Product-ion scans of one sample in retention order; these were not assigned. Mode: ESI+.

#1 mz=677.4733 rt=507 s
m/z	Abundance
89.060	1
133.086	1
177.111	1
184.028	1
184.071	24
185.076	1
461.281	1
674.423	1
675.400	1
675.436	2
677.473	100

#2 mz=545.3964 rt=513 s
m/z	Abundance
146.978	5
184.072	43
339.278	3
485.259	5
543.379	5
545.396	100

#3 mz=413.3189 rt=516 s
m/z	Abundance
312.288	2
319.192	3
337.200	15
338.202	2
355.214	3
367.188	6
413.319	100

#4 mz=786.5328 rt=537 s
m/z	Abundance
86.095	3
124.997	2
146.980	9
184.070	100
185.074	13
186.076	6
187.078	1
581.488	3
582.485	2
603.468	7
604.472	4
727.460	25
728.462	11
729.464	3
782.554	2
783.555	4
784.561	1
786.530	15

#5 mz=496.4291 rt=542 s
m/z	Abundance
85.028	38
144.100	9
149.129	3
184.068	13
325.236	3
353.254	3
367.276	3
437.361	19
438.363	5
493.341	3
494.386	6
494.564	4
496.430	100

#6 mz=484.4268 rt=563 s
m/z	Abundance
85.028	25
144.101	10
324.268	6
423.340	5
425.355	21
482.409	29
482.514	8
484.428	100

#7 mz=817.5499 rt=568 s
m/z	Abundance
124.997	1
146.979	7
164.004	1
184.070	100
185.073	6
196.070	10
623.491	2
633.473	2
645.475	9
646.473	4
673.506	3
674.505	2
757.463	2
769.470	8
770.474	3
771.481	3
806.558	9
807.560	6
808.565	1
814.535	4
814.614	2
815.539	3

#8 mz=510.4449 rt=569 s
m/z	Abundance
85.028	20
97.098	2
144.100	7
184.071	8
255.156	2
269.164	2
339.252	2
353.256	2
449.355	2
451.369	2
452.397	2
508.368	3
508.424	4
508.579	4
510.444	100

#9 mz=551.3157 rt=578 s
m/z	Abundance
184.069	11
270.163	5
549.370	15
551.317	100

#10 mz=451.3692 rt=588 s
m/z	Abundance
451.304	5
451.369	100

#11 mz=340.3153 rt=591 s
m/z	Abundance
86.097	5
124.997	18
143.008	3
184.070	100
185.072	7
186.073	3
236.233	46
237.234	7
254.283	4
256.264	6
264.265	16
265.266	4
338.339	9

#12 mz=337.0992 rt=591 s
m/z	Abundance
86.095	6
96.080	6
124.998	25
184.070	100
185.076	8
236.235	52
237.237	14
264.263	17
334.307	6
337.098	11

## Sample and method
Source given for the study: food metagenome
Mass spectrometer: maXis
This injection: setting: solid material, frozen; material: Beef_shortribs_cooked_NS_as_to_fat_eaten; method: C18 reverse phase UHPLC, ESI positive, Bruker maXis impact HD; extract: ethanol-water (19:1)
Study: GFOP - Food - Beverage - Data set 1
Tags: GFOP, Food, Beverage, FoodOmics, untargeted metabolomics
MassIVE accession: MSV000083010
